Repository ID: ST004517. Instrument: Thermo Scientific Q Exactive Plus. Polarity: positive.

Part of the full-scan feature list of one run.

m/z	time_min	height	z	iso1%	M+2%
311.167	13.21	1.0e6	-	-	-
466.352	13.21	9.7e5	1	31	-
413.305	13.21	7.0e5	-	-	-
365.320	13.21	4.9e5	-	-	-
144.982	13.22	3.2e6	-	-	-
468.368	13.22	2.2e6	1	29	-
415.320	13.22	1.6e6	1	31	-
536.371	13.22	5.6e5	2	52	-
397.310	13.22	4.5e5	-	-	-
419.352	13.22	4.3e5	1	31	-
514.358	13.24	5.6e5	2	53	-
331.284	13.25	1.3e6	-	-	-
272.222	13.25	1.1e6	1	14	-
672.416	13.25	9.8e5	1	40	-
677.371	13.25	7.3e5	-	-	-
746.525	13.25	6.2e5	1	37	-
492.345	13.25	5.7e5	2	59	-
394.280	13.25	4.3e5	-	-	-
598.379	13.26	3.0e6	1	33	-
291.195	13.26	2.1e6	-	-	-
276.159	13.26	2.1e6	1	17	-
603.334	13.26	1.8e6	1	27	-
338.653	13.26	7.7e5	-	-	-
359.166	13.26	5.9e5	-	-	-
470.332	13.26	5.4e5	2	43	-
584.363	13.27	5.0e5	1	32	-
556.404	13.29	8.3e5	1	28	-
598.415	13.29	4.6e5	1	39	-
644.457	13.30	3.8e6	1	36	14
732.546	13.30	3.2e6	1	42	12
454.292	13.30	1.1e6	1	22	-
715.519	13.30	6.0e5	1	36	-
627.431	13.30	5.1e5	1	33	-
255.232	13.31	3.5e6	1	18	-
196.151	13.31	1.0e6	-	-	-
237.221	13.31	8.1e5	-	-	-
624.442	13.31	5.4e5	2	77	-
368.188	13.31	5.3e5	-	-	-
556.369	13.33	1.8e6	1	30	-
512.378	13.33	1.3e6	1	25	-
602.428	13.33	7.3e5	2	66	-
518.321	13.33	6.0e5	-	-	-
357.278	13.33	4.9e5	-	-	-
468.352	13.34	2.3e6	1	23	4
580.415	13.34	7.6e5	2	68	-
410.311	13.34	6.7e5	-	-	-
322.258	13.34	6.2e5	-	-	-
454.337	13.34	4.7e5	-	-	-
424.326	13.35	3.7e6	1	23	-
643.141	13.35	2.6e6	1	39	-
621.159	13.35	2.6e6	1	32	-
279.232	13.35	8.0e5	1	17	-
366.285	13.35	7.4e5	-	-	-
429.282	13.35	7.2e5	-	-	-
379.069	13.35	5.1e5	-	-	-
380.300	13.37	3.1e6	1	19	-
383.330	13.37	1.0e6	-	-	-
454.388	13.37	9.4e5	-	-	-
558.402	13.37	9.4e5	2	63	-
363.274	13.37	9.3e5	-	-	-
385.256	13.37	9.1e5	-	-	-
336.274	13.37	7.5e5	-	-	-
687.167	13.37	6.7e5	-	-	-
319.248	13.37	5.3e5	-	-	-
267.172	13.37	5.0e5	-	-	-
365.320	13.37	4.9e5	-	-	-
213.185	13.37	4.4e5	-	-	-
536.389	13.38	8.9e5	2	66	-
358.368	13.38	7.2e5	1	24	-
341.230	13.38	6.3e5	-	-	-
441.261	13.39	7.3e5	1	24	-
297.242	13.39	6.1e5	1	19	-
493.352	13.39	4.8e5	-	-	-
534.451	13.39	4.6e5	1	38	-
514.376	13.41	1.1e6	2	52	-
471.339	13.41	9.5e5	-	-	-
413.373	13.41	6.1e5	-	-	-
449.326	13.42	1.7e6	2	48	-
144.982	13.43	3.2e6	-	-	-
570.384	13.43	2.4e6	1	31	-
658.473	13.43	1.8e6	1	37	-
492.363	13.43	1.1e6	2	49	-
311.164	13.43	7.9e5	-	-	-
587.404	13.43	5.8e5	2	44	-
427.314	13.45	2.5e6	2	48	-
336.543	13.45	1.5e6	2	39	-
357.056	13.45	1.3e6	-	-	-
470.350	13.45	1.0e6	2	51	-
730.530	13.45	8.5e5	1	45	-
577.133	13.45	7.7e5	-	-	-
642.441	13.45	7.5e5	1	32	-
284.331	13.45	5.6e5	-	-	-
418.800	13.45	4.9e5	-	-	-
450.203	13.46	3.3e6	1	23	30
792.566	13.46	1.7e6	1	41	-
405.300	13.46	1.6e6	2	42	-
442.316	13.46	9.5e5	-	-	-
448.337	13.46	6.9e5	2	46	-
396.787	13.46	6.4e5	-	-	-
565.392	13.46	6.0e5	2	44	-
322.258	13.47	4.1e6	-	-	-
748.540	13.47	3.5e6	1	43	11
235.169	13.47	2.1e6	1	17	-
338.653	13.47	2.0e6	2	33	-
433.177	13.47	1.8e6	-	-	-
204.138	13.47	9.2e5	-	-	-
339.653	13.47	8.7e5	-	-	-
318.139	13.47	7.2e5	2	37	-
543.376	13.47	5.1e5	2	59	-
327.214	13.49	2.4e6	-	-	-
428.373	13.49	1.9e6	1	27	-
249.185	13.49	1.9e6	-	-	-
305.232	13.49	7.6e5	-	-	-
287.221	13.49	7.5e5	-	-	-
630.441	13.49	6.4e5	-	-	-
371.240	13.50	2.7e6	-	-	-
438.297	13.50	1.4e6	1	22	-
586.415	13.50	1.1e6	-	-	-
349.258	13.50	8.3e5	-	-	-
521.365	13.50	6.7e5	2	70	-
804.566	13.50	5.6e5	-	-	-
414.227	13.50	5.2e5	-	-	-
295.226	13.50	5.0e5	-	-	-
716.477	13.50	4.4e5	1	40	-
454.337	13.51	4.2e6	1	23	-
308.279	13.51	3.4e6	-	-	-
498.362	13.51	2.7e6	1	23	52
542.389	13.51	1.7e6	-	-	-
291.253	13.51	1.6e6	-	-	-
415.266	13.51	1.2e6	-	-	-
665.444	13.51	1.1e6	-	-	-
110.522	13.51	9.3e5	-	-	-
643.461	13.51	8.6e5	1	48	-
454.388	13.51	6.3e5	-	-	-
499.351	13.51	5.3e5	2	75	-
401.341	13.51	5.3e5	-	-	-
459.292	13.51	5.1e5	-	-	-
522.354	13.51	5.0e5	-	-	-
353.309	13.53	2.1e6	-	-	-
599.435	13.53	1.8e6	1	31	-
621.417	13.53	1.7e6	1	38	-
357.261	13.53	1.2e6	-	-	-
522.373	13.53	8.3e5	2	60	-
336.282	13.53	6.6e5	-	-	-
614.446	13.53	5.5e5	-	-	-
697.488	13.53	5.4e5	2	61	-
570.420	13.54	9.9e5	-	-	-
477.339	13.54	7.6e5	2	52	-
675.475	13.54	5.5e5	2	72	-
577.391	13.55	2.9e6	1	30	-
555.409	13.55	2.9e6	-	-	-
539.318	13.55	9.6e5	-	-	-
478.347	13.56	3.6e6	2	49	-
614.410	13.56	2.3e6	1	32	12
338.653	13.56	2.0e6	1	37	-
526.394	13.56	1.9e6	1	29	-
653.462	13.56	6.6e5	2	118	-
513.386	13.56	4.9e5	-	-	-
656.457	13.56	4.4e5	-	-	-
281.247	13.58	3.2e6	1	15	-
631.449	13.58	1.0e6	2	67	-
263.237	13.58	8.8e5	-	-	-
685.472	13.58	8.8e5	-	-	-
512.414	13.58	7.5e5	-	-	-
773.559	13.58	6.6e5	1	38	-
707.453	13.58	6.0e5	1	51	-
338.341	13.58	4.6e5	-	-	-
151.096	13.59	3.8e6	-	-	-
468.388	13.59	1.5e6	-	-	-
89.058	13.59	1.5e6	-	-	-
269.208	13.59	9.2e5	-	-	-
447.820	13.59	8.4e5	-	-	-
264.253	13.59	7.9e5	-	-	-
289.252	13.59	7.6e5	-	-	-
133.086	13.59	7.0e5	-	-	-
790.587	13.60	4.2e6	1	52	14
424.362	13.60	2.2e6	1	33	-
195.122	13.60	2.0e6	-	-	-
482.368	13.60	1.8e6	-	-	-
380.336	13.60	1.7e6	-	-	-
89.060	13.60	1.6e6	-	-	-
587.423	13.60	1.4e6	2	58	-
85.101	13.60	1.3e6	-	-	-
85.100	13.60	1.3e6	-	-	-
239.149	13.60	1.2e6	-	-	-
387.284	13.60	1.0e6	2	33	-
417.260	13.60	7.3e5	-	-	-
795.542	13.60	7.1e5	-	-	-
395.798	13.60	6.2e5	-	-	-
99.013	13.60	5.0e5	-	-	-
336.310	13.60	4.8e5	-	-	-
366.321	13.60	4.4e5	-	-	-
850.607	13.62	2.5e6	1	45	-
438.341	13.62	2.4e6	-	-	-
718.529	13.62	2.0e6	-	-	-
425.807	13.62	1.5e6	-	-	-
609.436	13.62	1.4e6	2	61	-
272.258	13.62	9.4e5	-	-	-
501.354	13.62	6.7e5	-	-	-
443.297	13.62	5.9e5	-	-	-
541.537	13.62	5.1e5	-	-	-
443.351	13.62	4.6e5	-	-	-
488.357	13.64	2.0e6	-	-	-
403.795	13.64	1.7e6	2	39	-
414.786	13.64	1.2e6	-	-	-
565.410	13.64	1.1e6	2	57	-
394.316	13.64	9.2e5	-	-	-
395.281	13.64	6.0e5	2	36	-
399.271	13.64	4.3e5	-	-	-
405.260	13.66	3.0e6	-	-	-
227.128	13.66	1.7e6	-	-	-
383.279	13.66	1.5e6	-	-	-
373.269	13.66	8.4e5	-	-	-
219.174	13.66	8.2e5	-	-	-
449.286	13.66	6.6e5	-	-	-
121.065	13.66	5.4e5	-	-	-
317.208	13.66	4.4e5	-	-	-
381.782	13.67	7.8e5	-	-	-
767.511	13.67	7.0e5	-	-	-
835.183	13.67	6.6e5	-	-	-
830.228	13.67	6.0e5	-	-	-
628.426	13.68	1.6e6	1	39	-
543.397	13.68	1.3e6	2	52	-
644.457	13.68	5.1e5	1	49	-
616.426	13.68	4.6e5	2	61	-
521.384	13.70	1.2e6	2	64	-
723.485	13.70	9.6e5	1	40	-
270.243	13.70	7.4e5	-	-	-
700.482	13.70	6.3e5	-	-	-
594.413	13.70	5.1e5	2	57	-
499.371	13.71	1.3e6	2	56	-
716.514	13.71	1.3e6	1	45	-
600.431	13.71	8.6e5	1	36	-
679.459	13.72	2.2e6	1	39	9
657.477	13.72	1.6e6	1	41	-
556.405	13.72	1.1e6	1	23	-
572.399	13.72	7.0e5	2	42	-
613.451	13.74	3.8e6	1	31	-
788.571	13.74	8.2e5	1	51	-
598.379	13.74	6.0e5	-	-	-
635.433	13.75	4.4e6	1	38	-
500.359	13.75	1.3e6	-	-	-
477.357	13.75	1.3e6	2	48	-
550.386	13.75	6.2e5	2	72	-
528.373	13.76	6.5e5	2	60	-
279.159	13.77	4.2e6	1	14	-
149.023	13.77	2.6e6	-	-	-
478.347	13.77	1.7e6	2	61	-
301.141	13.77	9.9e5	-	-	-
269.247	13.77	8.1e5	-	-	-
726.509	13.77	4.4e5	-	-	-
456.334	13.79	3.3e6	2	36	-
214.216	13.79	2.4e6	-	-	-
862.607	13.79	5.6e5	1	46	-
746.525	13.79	5.2e5	-	-	-
791.157	13.80	2.1e6	-	-	-
769.174	13.80	1.1e6	-	-	-
570.456	13.80	6.7e5	-	-	-
228.232	13.80	6.2e5	-	-	-
672.487	13.81	2.0e6	1	37	-
672.451	13.81	1.7e6	1	34	-
97.424	13.81	7.9e5	-	-	-
301.237	13.81	7.3e5	-	-	-
436.799	13.81	7.2e5	-	-	-
704.496	13.81	5.5e5	2	76	-
702.499	13.81	5.0e5	-	-	-
806.581	13.83	4.3e6	1	44	-
760.540	13.83	4.1e6	1	42	-
526.430	13.83	2.7e6	-	-	-
341.229	13.83	2.4e6	-	-	-
336.274	13.83	2.3e6	-	-	-
429.320	13.83	1.9e6	-	-	-
540.534	13.83	1.4e6	-	-	-
519.328	13.83	1.0e6	-	-	-
319.247	13.83	9.6e5	-	-	-
631.364	13.83	8.2e5	-	-	-
297.242	13.83	7.8e5	-	-	-
414.786	13.83	7.4e5	-	-	-
682.482	13.83	7.2e5	2	53	-
484.347	13.83	6.6e5	2	55	-
688.482	13.83	5.8e5	-	-	-
385.255	13.84	2.4e6	-	-	-
412.308	13.84	1.6e6	-	-	-
644.457	13.84	8.1e5	-	-	-
660.470	13.84	7.5e5	2	71	-
363.273	13.84	7.3e5	-	-	-
510.364	13.84	7.2e5	-	-	-
765.496	13.84	5.6e5	-	-	-
482.404	13.85	4.3e6	-	-	-
468.352	13.85	3.4e6	1	23	-
512.378	13.85	2.6e6	1	24	-
326.196	13.85	2.3e6	-	-	-
556.404	13.85	1.7e6	1	27	-
429.282	13.85	1.4e6	1	25	-
89.058	13.85	1.3e6	-	-	-
303.180	13.85	1.2e6	-	-	-
85.100	13.85	1.2e6	-	-	-
600.431	13.85	1.2e6	-	-	-
473.307	13.85	7.7e5	-	-	-
515.317	13.85	4.6e5	-	-	-
89.060	13.87	8.5e5	-	-	-
701.503	13.87	6.4e5	-	-	-
438.378	13.88	3.9e6	-	-	-
723.485	13.88	1.6e6	1	38	-
638.457	13.88	1.2e6	2	55	-
676.426	13.88	1.0e6	1	42	-
551.394	13.88	9.1e5	-	-	-
679.459	13.89	2.3e6	-	-	-
529.381	13.89	2.1e6	2	48	-
424.818	13.89	1.7e6	2	35	-
632.400	13.89	1.2e6	-	-	-
616.443	13.89	1.0e6	2	63	-
433.332	13.89	9.8e5	-	-	-
435.809	13.89	9.6e5	2	45	-
110.522	13.89	7.7e5	-	-	-
174.128	13.89	7.3e5	-	-	-
129.987	13.89	5.4e5	-	-	-
416.807	13.89	5.4e5	-	-	-
259.238	13.89	4.9e5	-	-	-
635.433	13.91	3.5e6	1	40	-
848.628	13.91	3.2e6	1	47	17
394.352	13.91	2.2e6	-	-	-
651.406	13.91	4.7e5	-	-	-
507.368	13.92	2.7e6	2	51	-
588.373	13.92	1.6e6	-	-	-
613.451	13.92	1.5e6	-	-	-
569.425	13.93	2.8e6	-	-	-
349.273	13.93	1.3e6	1	23	-
686.468	13.93	1.2e6	1	50	-
501.339	13.93	1.0e6	-	-	-
350.326	13.93	5.6e5	-	-	-
525.399	13.94	4.3e6	-	-	-
544.347	13.94	2.5e6	1	34	-
324.289	13.94	1.4e6	-	-	-
396.219	13.94	1.2e6	-	-	-
626.410	13.94	1.2e6	-	-	-
429.320	13.94	9.3e5	-	-	-
247.242	13.94	9.1e5	-	-	-
732.545	13.96	2.9e6	-	-	-
457.313	13.96	2.1e6	-	-	-
758.524	13.96	8.3e5	-	-	-
594.431	13.96	8.0e5	2	80	-
700.445	13.96	6.6e5	-	-	-
570.457	13.96	5.0e5	-	-	-
568.401	13.96	4.7e5	3	108	-
500.321	13.97	3.0e6	1	31	-
454.828	13.97	1.5e6	2	44	-
526.430	13.97	1.3e6	-	-	-
572.417	13.97	1.3e6	2	65	-
908.649	13.97	1.1e6	-	-	-
465.820	13.97	1.1e6	-	-	-
353.245	13.97	7.1e5	-	-	-
764.478	13.97	7.1e5	-	-	-
100.112	13.97	7.0e5	-	-	-
97.425	13.97	6.3e5	-	-	-
623.433	13.97	4.3e5	2	58	-
482.404	13.98	2.3e6	1	37	-
85.100	13.98	1.8e6	-	-	-
89.058	13.98	7.6e5	-	-	-
601.420	13.98	5.2e5	2	74	-
434.801	13.98	4.8e5	2	62	-
413.287	14.00	3.8e6	1	21	-
438.378	14.00	3.2e6	1	29	-
432.815	14.00	2.2e6	-	-	-
774.556	14.00	1.8e6	1	34	-
550.404	14.00	1.6e6	2	55	-
394.352	14.00	1.5e6	-	-	-
528.391	14.00	1.5e6	2	67	-
85.102	14.00	1.4e6	-	-	-
720.451	14.00	1.4e6	1	36	-
733.548	14.00	1.3e6	-	-	-
846.613	14.00	1.2e6	1	39	-
165.112	14.00	1.2e6	-	-	-
391.305	14.00	8.9e5	-	-	-
436.363	14.00	8.8e5	-	-	-
693.474	14.00	7.3e5	1	53	-
424.363	14.00	6.2e5	-	-	-
432.324	14.00	5.8e5	-	-	-
553.724	14.00	5.3e5	3	97	-
456.295	14.01	3.1e6	1	28	-
443.807	14.01	1.6e6	-	-	-
579.407	14.01	6.9e5	-	-	-
423.810	14.01	6.4e5	-	-	-
513.383	14.01	4.7e5	-	-	-
419.316	14.02	3.6e6	2	52	-
410.803	14.02	2.5e6	2	41	-
421.794	14.02	2.1e6	2	40	-
461.250	14.02	1.6e6	-	-	-
676.425	14.02	1.4e6	1	39	-
402.290	14.02	8.8e5	-	-	-
261.242	14.02	8.6e5	-	-	-
536.378	14.02	8.2e5	-	-	-
825.553	14.02	7.0e5	-	-	-
702.498	14.02	5.3e5	-	-	-
541.333	14.02	5.3e5	-	-	-
369.261	14.04	1.7e6	-	-	-
283.224	14.04	1.4e6	-	-	-
730.493	14.04	1.1e6	1	42	-
557.394	14.04	5.0e5	2	73	-
468.352	14.05	1.9e6	1	27	-
